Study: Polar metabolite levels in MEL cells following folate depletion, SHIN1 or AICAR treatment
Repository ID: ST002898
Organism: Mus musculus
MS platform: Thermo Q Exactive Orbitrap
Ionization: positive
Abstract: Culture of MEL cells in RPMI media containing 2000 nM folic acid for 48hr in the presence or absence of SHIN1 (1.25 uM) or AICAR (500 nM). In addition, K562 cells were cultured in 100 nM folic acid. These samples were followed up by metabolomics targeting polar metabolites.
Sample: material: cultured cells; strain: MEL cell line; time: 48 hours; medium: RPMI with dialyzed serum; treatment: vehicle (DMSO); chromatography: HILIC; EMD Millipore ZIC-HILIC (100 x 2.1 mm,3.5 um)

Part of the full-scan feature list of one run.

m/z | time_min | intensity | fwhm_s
796.621 | 2.43 | 5.5e5 | 6
794.629 | 2.43 | 5.0e5 | 14
168.077 | 2.43 | 4.8e5 | 12
140.034 | 2.43 | 4.7e5 | 10
271.112 | 2.43 | 4.5e5 | 10
88.076 | 2.43 | 4.2e5 | 6
240.108 | 2.45 | 2.7e6 | 22
242.066 | 2.45 | 2.5e6 | 19
262.092 | 2.45 | 2.3e6 | 16
100.076 | 2.45 | 2.3e6 | 12
147.074 | 2.45 | 2.0e6 | 10
172.061 | 2.45 | 1.7e6 | 16
174.076 | 2.45 | 1.3e6 | 10
227.139 | 2.45 | 1.3e6 | 20
87.052 | 2.45 | 7.6e5 | 7
307.114 | 2.45 | 5.9e5 | 11
195.040 | 2.45 | 5.6e5 | 9
152.048 | 2.45 | 5.3e5 | 10
188.092 | 2.45 | 5.0e5 | 13
206.103 | 2.45 | 5.0e5 | 14
201.040 | 2.45 | 5.0e5 | 12
252.098 | 2.45 | 4.9e5 | 16
233.113 | 2.45 | 4.6e5 | 14
236.103 | 2.45 | 4.6e5 | 12
136.062 | 2.45 | 3.9e5 | 16
268.103 | 2.45 | 3.5e5 | 12
130.159 | 2.45 | 3.0e5 | 6
324.080 | 2.46 | 1.1e6 | 14
257.113 | 2.46 | 8.0e5 | 18
348.093 | 2.46 | 6.4e5 | 13
313.114 | 2.46 | 3.9e5 | 16
169.134 | 2.47 | 2.5e6 | 14
228.123 | 2.47 | 2.0e6 | 17
308.098 | 2.47 | 1.7e6 | 12
139.087 | 2.47 | 1.5e6 | 13
333.335 | 2.47 | 1.2e6 | 33
198.077 | 2.47 | 1.1e6 | 22
143.045 | 2.47 | 1.1e6 | 12
194.056 | 2.47 | 8.1e5 | 12
272.077 | 2.47 | 7.6e5 | 36
178.087 | 2.47 | 7.2e5 | 13
146.045 | 2.47 | 6.3e5 | 7
263.076 | 2.47 | 6.1e5 | 6
343.114 | 2.47 | 5.9e5 | 16
174.113 | 2.47 | 5.4e5 | 10
279.091 | 2.47 | 4.9e5 | 14
140.071 | 2.47 | 4.9e5 | 14
168.066 | 2.47 | 4.8e5 | 14
202.091 | 2.47 | 4.7e5 | 17
249.040 | 2.47 | 4.4e5 | 6
324.129 | 2.47 | 4.3e5 | 7
263.088 | 2.47 | 4.2e5 | 19
276.196 | 2.47 | 4.1e5 | 16
279.159 | 2.47 | 3.7e5 | 19
630.618 | 2.47 | 3.2e5 | 6
336.093 | 2.47 | 3.2e5 | 9
807.572 | 2.47 | 2.9e5 | 6
166.061 | 2.50 | 6.1e5 | 10
123.092 | 2.50 | 5.6e5 | 12
115.050 | 2.52 | 7.7e5 | 10
117.063 | 2.52 | 4.0e5 | 13
302.135 | 2.53 | 3.8e5 | 14
326.145 | 2.53 | 3.7e5 | 12
280.103 | 2.55 | 2.8e6 | 16
167.082 | 2.55 | 2.2e6 | 13
212.103 | 2.55 | 1.7e6 | 24
300.119 | 2.55 | 1.4e6 | 29
148.061 | 2.55 | 1.1e6 | 12
271.056 | 2.55 | 8.9e5 | 10
172.097 | 2.55 | 8.3e5 | 14
358.125 | 2.55 | 8.3e5 | 10
176.056 | 2.55 | 6.2e5 | 22
302.086 | 2.55 | 6.1e5 | 10
177.087 | 2.55 | 4.7e5 | 13
321.093 | 2.55 | 4.1e5 | 10
312.326 | 2.55 | 4.0e5 | 7
234.061 | 2.57 | 2.0e6 | 26
198.053 | 2.57 | 9.4e5 | 7
145.076 | 2.57 | 7.4e5 | 10
186.076 | 2.57 | 3.6e5 | 6
96.027 | 2.60 | 1.4e6 | 6
282.118 | 2.60 | 1.2e6 | 22
307.069 | 2.60 | 8.6e5 | 6
128.034 | 2.60 | 8.2e5 | 9
277.043 | 2.60 | 6.4e5 | 11
285.072 | 2.60 | 5.2e5 | 16
309.129 | 2.60 | 4.6e5 | 4
218.103 | 2.60 | 3.4e5 | 10
229.999 | 2.62 | 1.8e6 | 9
315.015 | 2.62 | 1.6e6 | 10
222.040 | 2.62 | 1.5e6 | 17
249.061 | 2.62 | 8.6e5 | 16
461.349 | 2.62 | 7.3e5 | 4
148.087 | 2.62 | 6.6e5 | 7
74.097 | 2.62 | 5.7e5 | 16
200.068 | 2.62 | 4.3e5 | 14
153.102 | 2.62 | 3.4e5 | 7
287.088 | 2.64 | 1.5e6 | 15
197.092 | 2.64 | 1.5e6 | 23
127.043 | 2.64 | 1.4e6 | 11
288.119 | 2.64 | 1.3e6 | 34
138.091 | 2.64 | 8.8e5 | 11
271.043 | 2.64 | 8.2e5 | 13
121.076 | 2.64 | 5.6e5 | 12
230.139 | 2.64 | 5.5e5 | 30
226.092 | 2.64 | 3.7e5 | 6
381.104 | 2.64 | 3.7e5 | 6
174.087 | 2.64 | 3.6e5 | 7
337.124 | 2.64 | 3.1e5 | 10
257.064 | 2.64 | 3.0e5 | 7
304.300 | 2.65 | 8.5e5 | 27
258.125 | 2.65 | 4.9e5 | 11
127.058 | 2.67 | 1.3e6 | 13
91.717 | 2.67 | 4.6e5 | 11
107.060 | 2.69 | 5.9e5 | 14
275.076 | 2.69 | 4.4e5 | 5
834.601 | 2.69 | 3.3e5 | 7
149.032 | 2.71 | 1.7e6 | 11
171.068 | 2.71 | 1.3e6 | 11
183.113 | 2.71 | 1.1e6 | 17
121.061 | 2.71 | 9.9e5 | 10
198.132 | 2.71 | 7.8e5 | 11
96.021 | 2.71 | 7.8e5 | 11
251.088 | 2.71 | 7.2e5 | 14
361.366 | 2.71 | 3.7e5 | 9
733.591 | 2.71 | 3.7e5 | 9
719.545 | 2.71 | 3.5e5 | 7
82.955 | 2.71 | 3.3e5 | 11
348.083 | 2.71 | 3.2e5 | 7
311.099 | 2.71 | 2.9e5 | 4
168.123 | 2.74 | 2.0e6 | 13
229.118 | 2.74 | 1.8e6 | 20
317.013 | 2.74 | 8.0e5 | 7
341.109 | 2.74 | 7.4e5 | 7
193.058 | 2.74 | 7.2e5 | 13
266.114 | 2.74 | 7.1e5 | 17
332.109 | 2.74 | 6.1e5 | 4
91.717 | 2.74 | 5.8e5 | 9
768.588 | 2.74 | 5.0e5 | 11
731.608 | 2.74 | 3.9e5 | 13
84.620 | 2.74 | 3.7e5 | 6
703.547 | 2.74 | 3.5e5 | 11
256.043 | 2.74 | 3.2e5 | 20
81.394 | 2.74 | 3.1e5 | 9
342.112 | 2.74 | 2.9e5 | 4
401.069 | 2.74 | 8.6e5 | 10
130.086 | 2.76 | 2.7e6 | 20
172.074 | 2.76 | 1.7e6 | 11
121.040 | 2.76 | 1.3e6 | 11
202.180 | 2.76 | 1.1e6 | 23
315.082 | 2.76 | 8.8e5 | 23
95.060 | 2.76 | 7.6e5 | 22
254.187 | 2.76 | 7.5e5 | 14
378.103 | 2.76 | 5.5e5 | 14
229.051 | 2.76 | 5.1e5 | 13
260.113 | 2.76 | 4.6e5 | 10
338.109 | 2.76 | 3.6e5 | 11
265.103 | 2.76 | 3.5e5 | 9
816.644 | 2.76 | 3.5e5 | 7
89.060 | 2.76 | 3.3e5 | 6
254.114 | 2.76 | 3.2e5 | 4
716.559 | 2.76 | 3.1e5 | 7
315.071 | 2.76 | 3.0e5 | 10
153.066 | 2.79 | 1.7e6 | 11
87.052 | 2.79 | 1.0e6 | 9
229.033 | 2.79 | 6.5e5 | 10
140.054 | 2.79 | 5.1e5 | 10
247.045 | 2.79 | 4.8e5 | 10
259.129 | 2.79 | 4.2e5 | 22
251.124 | 2.79 | 3.9e5 | 6
359.041 | 2.79 | 3.8e5 | 10
174.040 | 2.79 | 3.6e5 | 9
289.086 | 2.79 | 3.4e5 | 11
263.088 | 2.79 | 3.1e5 | 9
242.114 | 2.81 | 2.0e6 | 27
228.087 | 2.81 | 1.9e6 | 24
273.072 | 2.81 | 1.8e6 | 16
223.093 | 2.81 | 1.5e6 | 11
396.114 | 2.81 | 1.5e6 | 13
119.079 | 2.81 | 1.3e6 | 10
171.085 | 2.81 | 1.3e6 | 10
131.082 | 2.81 | 1.1e6 | 10
231.048 | 2.81 | 8.7e5 | 11
258.061 | 2.81 | 8.6e5 | 14
240.051 | 2.81 | 7.9e5 | 6
231.043 | 2.81 | 7.6e5 | 13
214.083 | 2.81 | 6.9e5 | 17
205.082 | 2.81 | 5.5e5 | 16
203.067 | 2.81 | 5.5e5 | 14
269.076 | 2.81 | 5.4e5 | 11
182.045 | 2.81 | 4.9e5 | 11
236.077 | 2.81 | 4.7e5 | 9
258.080 | 2.81 | 4.7e5 | 7
310.065 | 2.81 | 4.3e5 | 10
776.643 | 2.81 | 4.0e5 | 11
279.159 | 2.81 | 4.0e5 | 36
277.055 | 2.81 | 3.2e5 | 19
305.135 | 2.81 | 3.1e5 | 10
384.114 | 2.81 | 2.9e5 | 14
266.087 | 2.83 | 2.5e6 | 23
